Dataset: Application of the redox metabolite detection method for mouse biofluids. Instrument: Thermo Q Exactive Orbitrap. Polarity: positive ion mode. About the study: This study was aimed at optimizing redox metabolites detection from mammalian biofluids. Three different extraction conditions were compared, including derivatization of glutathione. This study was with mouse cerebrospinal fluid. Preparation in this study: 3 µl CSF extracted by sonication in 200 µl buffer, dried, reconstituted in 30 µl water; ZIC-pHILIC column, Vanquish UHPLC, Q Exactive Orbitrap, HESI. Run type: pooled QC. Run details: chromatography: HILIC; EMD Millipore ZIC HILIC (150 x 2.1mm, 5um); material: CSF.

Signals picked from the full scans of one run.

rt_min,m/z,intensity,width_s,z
19.64,352.899,5.5e4,41,-
19.64,484.843,5.4e4,36,-
19.64,551.812,4.5e4,29,-
19.64,418.871,4.4e4,42,-
19.67,274.910,1.2e6,45,1
19.67,316.188,9.7e4,54,-
19.67,698.765,5.4e4,33,-
19.67,128.948,4.2e4,56,-
19.67,212.033,4.0e4,33,-
19.69,592.802,1.2e5,35,-
19.69,252.928,1.1e5,47,-
19.69,605.792,4.2e4,17,-
19.69,130.958,4.1e4,53,-
19.72,424.864,1.5e5,42,-
19.72,296.918,8.3e4,45,-
19.72,531.816,5.4e4,29,-
19.72,584.799,4.5e4,36,-
19.74,234.917,1.4e6,48,-
19.74,340.881,6.5e5,44,-
19.74,380.874,5.0e5,42,-
19.74,446.846,4.3e5,39,-
19.74,552.810,2.8e5,38,1
19.74,658.774,1.4e5,32,-
19.74,358.892,1.1e5,41,-
19.74,508.846,9.9e4,35,-
19.74,592.828,8.7e4,35,-
19.74,570.846,6.3e4,36,-
19.74,760.791,6.2e4,15,-
19.74,129.957,6.2e4,53,-
19.74,498.830,4.4e4,30,-
19.74,312.907,4.2e4,41,-
19.74,561.827,4.2e4,17,-
19.77,208.938,1.7e5,51,-
19.77,636.793,1.1e5,35,-
19.77,720.774,5.9e4,35,-
19.77,541.817,4.8e4,35,-
19.79,114.091,5.8e5,32,-
19.79,486.838,3.0e5,38,-
19.79,782.772,6.4e4,24,-
19.79,654.828,5.9e4,33,-
19.79,804.757,5.3e4,26,-
19.79,378.879,5.0e4,36,-
19.82,128.953,5.1e6,38,-
19.82,168.946,5.8e5,51,-
19.82,318.899,1.9e5,42,-
19.82,402.882,1.4e5,44,-
19.82,530.830,1.1e5,35,-
19.82,614.810,8.9e4,33,-
19.82,698.791,7.3e4,32,-
19.82,676.809,7.1e4,32,-
19.82,546.793,6.4e4,56,-
19.82,398.872,4.7e4,56,-
19.82,632.846,4.5e4,21,-
19.82,235.921,4.1e4,42,-
19.84,652.756,6.1e4,47,-
19.84,98.984,4.9e4,45,-
19.89,75.100,3.4e5,44,-
19.94,114.091,5.3e5,12,-
19.97,286.928,9.3e4,51,-
19.99,113.107,5.1e5,36,-
20.10,114.091,5.4e5,11,-
20.10,226.936,8.5e4,80,-
20.12,74.096,6.7e6,23,-
20.12,113.107,5.4e5,8,-
20.12,290.884,5.6e4,51,-
20.12,139.050,5.3e4,21,-
20.15,139.018,5.1e4,20,-
20.22,113.107,5.0e5,38,-
20.22,75.100,3.1e5,29,-
20.25,250.891,1.1e5,47,-
20.25,139.018,4.9e4,11,-
20.37,114.091,5.2e5,9,-
20.55,139.018,5.8e4,21,-
20.60,160.901,6.1e4,27,-
20.62,74.096,6.2e6,8,1
20.65,128.953,9.1e5,9,-
20.67,114.091,5.5e5,23,-
